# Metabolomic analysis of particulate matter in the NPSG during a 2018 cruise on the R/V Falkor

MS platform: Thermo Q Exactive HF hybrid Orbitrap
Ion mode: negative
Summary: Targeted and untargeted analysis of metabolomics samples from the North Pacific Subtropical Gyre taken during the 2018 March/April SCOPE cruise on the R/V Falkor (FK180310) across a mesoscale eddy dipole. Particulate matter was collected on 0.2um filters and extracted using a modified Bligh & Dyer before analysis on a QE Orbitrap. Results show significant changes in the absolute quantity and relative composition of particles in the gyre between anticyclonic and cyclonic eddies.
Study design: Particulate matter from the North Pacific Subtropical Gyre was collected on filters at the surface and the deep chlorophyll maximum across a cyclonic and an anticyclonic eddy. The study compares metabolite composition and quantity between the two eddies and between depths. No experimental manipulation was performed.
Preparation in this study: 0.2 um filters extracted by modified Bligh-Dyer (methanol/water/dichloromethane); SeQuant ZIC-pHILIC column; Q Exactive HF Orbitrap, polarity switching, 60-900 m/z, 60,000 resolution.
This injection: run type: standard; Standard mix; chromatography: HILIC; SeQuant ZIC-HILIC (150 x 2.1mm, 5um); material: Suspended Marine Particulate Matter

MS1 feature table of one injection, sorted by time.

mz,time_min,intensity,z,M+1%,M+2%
133.040,9.52,1.7e5,-,-,-
119.024,9.52,1.5e5,-,-,-
190.073,9.52,1.5e5,-,-,-
216.089,9.52,1.3e5,-,-,-
213.089,9.52,1.1e5,-,-,-
142.040,9.52,1.0e5,-,-,-
210.078,9.53,1.6e5,-,-,-
61.017,9.55,7.3e5,-,-,-
60.967,9.55,5.5e5,-,-,-
237.124,9.56,1.4e5,-,-,-
60.974,9.61,2.1e5,-,-,-
60.869,9.64,5.8e5,-,-,-
61.002,9.64,5.1e5,-,-,-
76.969,9.64,3.0e5,-,-,-
157.997,9.65,1.4e5,-,-,-
89.023,9.65,1.2e5,-,-,-
134.960,9.67,1.5e5,-,-,-
191.057,9.67,1.1e5,-,-,-
82.040,9.70,5.0e5,-,-,-
65.997,9.70,4.3e5,-,-,-
108.019,9.70,2.8e5,-,-,-
384.021,9.70,2.1e5,-,-,-
279.095,9.70,1.9e5,-,-,-
227.280,9.70,1.8e5,-,-,-
96.056,9.70,1.5e5,-,-,-
221.066,9.70,8.3e4,-,-,-
291.145,9.71,9.4e4,-,-,-
68.013,9.73,7.4e5,-,-,-
131.035,9.73,6.6e5,-,-,-
85.028,9.73,6.0e5,-,-,-
81.045,9.73,5.6e5,-,-,-
66.009,9.73,5.2e5,-,-,-
107.024,9.73,4.8e5,-,-,-
95.024,9.73,4.2e5,-,-,-
138.066,9.73,4.1e5,-,-,-
111.055,9.73,3.3e5,-,-,-
97.040,9.73,3.3e5,-,-,-
243.036,9.73,2.9e5,-,-,-
149.046,9.73,2.8e5,-,-,-
111.019,9.73,2.4e5,-,-,-
69.008,9.73,2.4e5,-,-,-
146.071,9.73,2.3e5,-,-,-
100.039,9.73,2.0e5,-,-,-
74.024,9.73,1.6e5,-,-,-
184.062,9.73,1.4e5,-,-,-
96.008,9.73,1.3e5,-,-,-
60.869,9.74,4.3e5,-,-,-
115.003,9.74,2.9e5,-,-,-
97.065,9.74,1.7e5,-,-,-
213.149,9.76,1.6e5,-,-,-
217.072,9.76,1.4e5,-,-,-
225.089,9.77,1.3e5,-,-,-
165.078,9.77,1.1e5,-,-,-
80.916,9.77,1.1e5,-,-,-
120.056,9.79,6.4e5,-,-,-
131.036,9.79,4.3e5,-,-,-
157.051,9.79,4.3e5,-,-,-
104.042,9.79,3.0e5,-,-,-
240.118,9.79,2.1e5,-,-,-
71.013,9.79,1.8e5,-,-,-
99.008,9.79,1.2e5,-,-,-
89.013,9.79,9.9e4,-,-,-
213.089,9.80,9.6e4,-,-,-
138.019,9.80,8.3e4,-,-,-
105.045,9.82,6.1e5,-,-,-
122.035,9.82,6.0e5,-,-,-
136.051,9.82,5.1e5,-,-,-
162.067,9.82,3.1e5,-,-,-
95.024,9.82,2.9e5,-,-,-
99.019,9.82,2.1e5,-,-,-
108.056,9.82,1.6e5,-,-,-
216.089,9.82,1.5e5,-,-,-
108.039,9.82,1.3e5,-,-,-
139.937,9.82,9.0e4,-,-,-
61.017,9.83,7.3e5,-,-,-
60.967,9.83,6.3e5,-,-,-
82.029,9.83,5.4e5,-,-,-
60.974,9.83,1.4e5,-,-,-
89.023,9.83,1.3e5,-,-,-
102.055,9.83,1.0e5,-,-,-
245.103,9.86,1.3e5,-,-,-
61.003,9.88,2.3e5,-,-,-
189.077,9.89,4.0e5,-,-,-
210.059,9.89,1.7e5,-,-,-
312.398,9.91,1.1e5,-,-,-
84.008,9.92,1.4e5,-,-,-
74.024,9.94,1.3e5,-,-,-
60.869,9.95,4.7e5,-,-,-
221.067,9.95,1.0e5,-,-,-
193.973,9.95,8.6e4,-,-,-
165.078,9.97,1.2e5,-,-,-
192.972,10.00,3.7e5,-,-,-
131.035,10.01,5.4e5,-,-,-
171.067,10.01,4.8e5,-,-,-
156.000,10.01,4.2e5,-,-,-
61.027,10.01,2.9e5,-,-,-
198.078,10.01,2.6e5,-,-,-
133.040,10.01,2.1e5,-,-,-
184.062,10.01,1.9e5,-,-,-
146.035,10.01,1.7e5,-,-,-
184.937,10.01,1.7e5,-,-,-
97.065,10.01,1.6e5,-,-,-
190.073,10.01,1.4e5,-,-,-
134.071,10.01,1.4e5,-,-,-
188.057,10.01,1.2e5,-,-,-
227.283,10.03,2.0e5,-,-,-
141.001,10.03,1.2e5,-,-,-
256.923,10.03,1.1e5,-,-,-
160.051,10.04,2.2e5,-,-,-
311.897,10.04,1.9e5,-,-,-
146.024,10.04,1.3e5,-,-,-
157.015,10.04,1.3e5,-,-,-
174.059,10.04,1.0e5,-,-,-
198.956,10.04,9.8e4,-,-,-
218.049,10.04,9.2e4,-,-,-
118.040,10.06,4.8e5,-,-,-
60.975,10.06,1.3e5,-,-,-
156.056,10.06,1.2e5,-,-,-
273.098,10.06,1.2e5,-,-,-
150.959,10.06,1.1e5,-,-,-
60.979,10.07,1.9e5,-,-,-
206.075,10.07,1.5e5,-,-,-
237.125,10.09,1.0e5,-,-,-
307.140,10.11,9.6e4,-,-,-
243.124,10.12,1.3e5,-,-,-
157.061,10.14,2.1e5,-,-,-
213.089,10.14,2.0e5,-,-,-
95.979,10.14,1.3e5,-,-,-
123.019,10.14,1.1e5,-,-,-
233.191,10.14,9.0e4,-,-,-
60.869,10.15,5.9e5,-,-,-
311.398,10.15,1.2e5,-,-,-
72.992,10.17,1.1e5,-,-,-
131.035,10.18,6.6e5,-,-,-
121.051,10.18,5.9e5,-,-,-
66.009,10.18,5.5e5,-,-,-
93.008,10.18,3.2e5,-,-,-
116.024,10.18,2.3e5,-,-,-
149.046,10.18,1.9e5,-,-,-
97.040,10.18,1.9e5,-,-,-
61.010,10.18,1.5e5,-,-,-
312.398,10.18,1.2e5,-,-,-
193.973,10.20,1.0e5,-,-,-
149.962,10.20,1.0e5,-,-,-
333.156,10.20,1.0e5,-,-,-
60.957,10.21,2.0e5,-,-,-
157.997,10.21,1.5e5,-,-,-
310.898,10.21,1.2e5,-,-,-
125.010,10.23,1.4e5,-,-,-
126.002,10.24,3.0e5,-,-,-
60.974,10.24,1.7e5,-,-,-
163.987,10.26,1.1e5,-,-,-
562.875,10.26,8.2e4,-,-,-
61.017,10.27,5.3e5,-,-,-
155.071,10.27,9.1e4,-,-,-
79.956,10.29,1.9e5,-,-,-
114.935,10.30,2.8e5,-,-,-
61.009,10.30,1.9e5,-,-,-
152.970,10.30,9.6e4,-,-,-
331.556,10.32,3.6e5,-,-,-
117.003,10.32,1.3e5,-,-,-
141.001,10.32,1.0e5,-,-,-
203.056,10.33,9.9e4,-,-,-
60.869,10.35,5.5e5,-,-,-
146.071,10.35,1.3e5,-,-,-
686.089,10.35,1.2e5,-,-,-
157.086,10.35,1.1e5,-,-,-
96.976,10.36,9.5e4,-,-,-
138.066,10.39,1.4e5,-,-,-
158.963,10.41,1.2e5,-,-,-
311.399,10.41,1.1e5,-,-,-
60.974,10.42,2.0e5,-,-,-
95.024,10.42,1.7e5,-,-,-
121.040,10.42,1.3e5,-,-,-
125.035,10.42,1.3e5,-,-,-
74.024,10.42,1.0e5,-,-,-
60.957,10.44,3.1e5,-,-,-
221.066,10.44,1.2e5,-,-,-
60.869,10.45,6.4e5,-,-,-
61.115,10.45,6.4e5,-,-,-
60.967,10.45,6.2e5,-,-,-
61.017,10.47,6.5e5,-,-,-
60.967,10.47,6.1e5,-,-,-
61.010,10.47,1.7e5,-,-,-
129.018,10.51,3.1e5,-,-,-
143.070,10.51,2.6e5,-,-,-
89.023,10.51,1.4e5,-,-,-
61.036,10.53,2.6e5,-,-,-
255.923,10.54,2.1e5,-,-,-
61.009,10.56,1.8e5,-,-,-
560.877,10.56,1.7e5,-,-,-
256.947,10.56,1.5e5,-,-,-
123.901,10.57,1.1e5,-,-,-
61.027,10.59,3.0e5,-,-,-
75.008,10.59,1.4e5,-,-,-
65.997,10.60,1.9e5,-,-,-
110.035,10.60,1.9e5,-,-,-
111.055,10.60,1.5e5,-,-,-
157.997,10.60,1.4e5,-,-,-
149.046,10.62,1.4e5,-,-,-
198.956,10.63,1.2e5,-,-,-
60.979,10.63,1.2e5,-,-,-
94.963,10.63,1.1e5,-,-,-
312.398,10.66,9.7e4,-,-,-
61.009,10.69,1.9e5,-,-,-
193.973,10.69,1.1e5,-,-,-
312.897,10.69,1.1e5,-,-,-
196.025,10.69,1.0e5,-,-,-
207.953,10.69,8.7e4,-,-,-
136.978,10.69,8.1e4,-,-,-
137.940,10.71,6.4e5,-,-,-
227.281,10.71,2.0e5,-,-,-
174.941,10.71,1.8e5,-,-,-
224.878,10.71,1.5e5,-,-,-
150.959,10.72,1.0e5,-,-,-
186.933,10.74,1.1e5,-,-,-
289.130,10.74,9.3e4,-,-,-
65.013,10.75,6.1e5,-,-,-
68.013,10.75,5.4e5,-,-,-
82.029,10.75,5.2e5,-,-,-
81.045,10.75,3.4e5,-,-,-
92.024,10.75,3.2e5,-,-,-
110.035,10.75,2.4e5,-,-,-
107.024,10.75,2.2e5,-,-,-
124.051,10.75,2.0e5,-,-,-
108.019,10.75,1.7e5,-,-,-
95.024,10.75,1.6e5,-,-,-
185.082,10.75,1.2e5,-,-,-
198.078,10.75,1.0e5,-,-,-
136.051,10.77,3.3e5,-,-,-
158.007,10.77,1.3e5,-,-,-
162.067,10.77,1.0e5,-,-,-
213.149,10.79,1.4e5,-,-,-
88.039,10.79,1.1e5,-,-,-
177.077,10.79,9.6e4,-,-,-
235.031,10.79,9.1e4,-,-,-
156.942,10.79,7.9e4,-,-,-
307.140,10.80,8.7e4,-,-,-
95.979,10.82,1.5e5,-,-,-
61.009,10.82,1.5e5,-,-,-
151.039,10.82,8.7e4,-,-,-
171.067,10.85,2.8e5,-,-,-
60.957,10.85,2.3e5,-,-,-
215.092,10.85,1.1e5,-,-,-
208.949,10.88,1.1e5,-,-,-
198.956,10.88,9.2e4,-,-,-
220.945,10.88,8.4e4,-,-,-
61.027,10.89,2.8e5,-,-,-
196.025,10.89,9.0e4,-,-,-
60.983,10.91,7.0e5,-,-,-
105.935,10.91,1.3e5,-,-,-
65.013,10.92,4.0e5,-,-,-
122.035,10.92,2.6e5,-,-,-
133.051,10.92,2.3e5,-,-,-
95.024,10.92,2.1e5,-,-,-
147.067,10.92,1.4e5,-,-,-
61.002,10.94,7.7e5,-,-,-
227.277,10.95,2.1e5,-,-,-
117.003,10.95,8.8e4,-,-,-
105.959,10.97,1.6e5,-,-,-
60.967,10.98,3.8e5,-,-,-
121.028,10.98,2.4e5,-,-,-
75.008,11.00,1.2e5,-,-,-
146.045,11.03,3.6e5,-,-,-
311.399,11.03,1.3e5,-,-,-
157.997,11.03,1.1e5,-,-,-
84.008,11.04,1.2e5,-,-,-
186.025,11.04,1.1e5,-,-,-
157.000,11.06,1.2e5,-,-,-
145.051,11.07,5.1e5,-,-,-
148.051,11.07,3.6e5,-,-,-
121.051,11.07,3.1e5,-,-,-
138.066,11.07,2.2e5,-,-,-
157.015,11.07,1.3e5,-,-,-
99.019,11.07,1.3e5,-,-,-
227.281,11.09,2.0e5,-,-,-
60.975,11.09,1.7e5,-,-,-
255.923,11.09,1.2e5,-,-,-
231.087,11.09,8.7e4,-,-,-
196.025,11.10,1.6e5,-,-,-
540.054,11.12,3.3e5,-,-,-
102.055,11.12,8.0e4,-,-,-
165.019,11.15,2.4e5,-,-,-
386.037,11.15,1.8e5,-,-,-
61.998,11.15,1.7e5,-,-,-
265.080,11.15,1.1e5,-,-,-
60.957,11.16,2.3e5,-,-,-
312.898,11.16,1.2e5,-,-,-
97.065,11.16,1.0e5,-,-,-
256.947,11.18,1.2e5,-,-,-
131.035,11.19,7.8e5,-,-,-
120.056,11.19,7.2e5,-,-,-
121.051,11.19,6.7e5,-,-,-
118.040,11.19,6.2e5,-,-,-
105.045,11.19,6.1e5,-,-,-
171.067,11.19,5.5e5,-,-,-
163.062,11.19,5.4e5,-,-,-
134.035,11.19,5.4e5,-,-,-
61.017,11.19,4.8e5,-,-,-
122.035,11.19,4.5e5,-,-,-
186.078,11.19,4.4e5,-,-,-
147.067,11.19,3.9e5,-,-,-
173.045,11.19,3.4e5,-,-,-
177.077,11.19,2.8e5,-,-,-
135.982,11.19,1.7e5,-,-,-
201.077,11.19,1.7e5,-,-,-
111.936,11.19,1.1e5,-,-,-
61.009,11.21,1.8e5,-,-,-
139.025,11.21,1.2e5,-,-,-
152.035,11.21,8.4e4,-,-,-
88.039,11.22,2.6e5,-,-,-
193.973,11.22,9.6e4,-,-,-
61.003,11.24,2.6e5,-,-,-
61.004,11.24,1.3e5,-,-,-
213.149,11.24,1.1e5,-,-,-
60.870,11.27,5.1e5,-,-,-
140.018,11.27,1.5e5,-,-,-
117.003,11.27,1.2e5,-,-,-
173.009,11.27,1.0e5,-,-,-
208.949,11.27,9.2e4,-,-,-
60.869,11.30,5.9e5,-,-,-
191.982,11.30,1.7e5,-,-,-
89.023,11.30,1.1e5,-,-,-
152.001,11.33,4.9e5,-,-,-
60.974,11.33,1.6e5,-,-,-
149.962,11.33,1.0e5,-,-,-
61.017,11.39,5.9e5,-,-,-
312.397,11.39,1.1e5,-,-,-
173.082,11.39,1.1e5,-,-,-
311.399,11.39,9.9e4,-,-,-
289.130,11.40,1.3e5,-,-,-
171.138,11.42,1.5e5,-,-,-
95.979,11.43,1.4e5,-,-,-
179.056,11.43,1.0e5,-,-,-
136.051,11.45,4.1e5,-,-,-
225.089,11.45,1.3e5,-,-,-
138.019,11.45,1.2e5,-,-,-
303.058,11.45,1.0e5,-,-,-
161.045,11.46,6.9e5,-,-,-
214.079,11.46,1.3e5,-,-,-
203.056,11.48,3.3e5,-,-,-
125.035,11.48,1.9e5,-,-,-
60.976,11.49,1.3e5,-,-,-
60.869,11.51,6.0e5,-,-,-
144.056,11.51,1.9e5,-,-,-
61.007,11.51,1.7e5,-,-,-
560.877,11.52,1.5e5,-,-,-
61.027,11.54,3.0e5,-,-,-
102.027,11.54,1.3e5,-,-,-
201.077,11.54,1.3e5,-,-,-
146.024,11.54,1.3e5,-,-,-
121.040,11.56,2.5e5,-,-,-
150.030,11.56,1.4e5,-,-,-
74.024,11.56,1.2e5,-,-,-
92.024,11.57,7.6e5,-,-,-
105.045,11.57,7.3e5,-,-,-
130.040,11.57,7.1e5,-,-,-
131.035,11.57,6.8e5,-,-,-
121.051,11.57,6.6e5,-,-,-
68.013,11.57,6.3e5,-,-,-
136.051,11.57,6.3e5,-,-,-
163.062,11.57,6.2e5,-,-,-
120.056,11.57,5.9e5,-,-,-
65.013,11.57,5.9e5,-,-,-
122.035,11.57,5.8e5,-,-,-
134.035,11.57,5.5e5,-,-,-
118.040,11.57,5.3e5,-,-,-
82.029,11.57,5.2e5,-,-,-
157.051,11.57,5.2e5,-,-,-
150.066,11.57,5.0e5,-,-,-
171.067,11.57,4.9e5,-,-,-
123.055,11.57,4.7e5,-,-,-
107.024,11.57,4.5e5,-,-,-
65.997,11.57,4.2e5,-,-,-
175.062,11.57,4.2e5,-,-,-
133.051,11.57,4.1e5,-,-,-
82.040,11.57,4.1e5,-,-,-
110.035,11.57,3.6e5,-,-,-
189.078,11.57,3.5e5,-,-,-
186.078,11.57,3.4e5,-,-,-
86.024,11.57,3.3e5,-,-,-
138.066,11.57,3.0e5,-,-,-
147.067,11.57,3.0e5,-,-,-
108.019,11.57,2.9e5,-,-,-
90.009,11.57,2.8e5,-,-,-
111.055,11.57,2.8e5,-,-,-
146.035,11.57,2.4e5,-,-,-
202.073,11.57,2.3e5,-,-,-
116.024,11.57,2.3e5,-,-,-
160.051,11.57,2.3e5,-,-,-
111.019,11.57,2.1e5,-,-,-
198.078,11.57,2.0e5,-,-,-
133.040,11.57,2.0e5,-,-,-
119.024,11.57,1.9e5,-,-,-
216.089,11.57,1.8e5,-,-,-
146.071,11.57,1.8e5,-,-,-
221.067,11.57,1.7e5,-,-,-
61.009,11.57,1.7e5,-,-,-
187.062,11.57,1.7e5,-,-,-
96.008,11.57,1.6e5,-,-,-
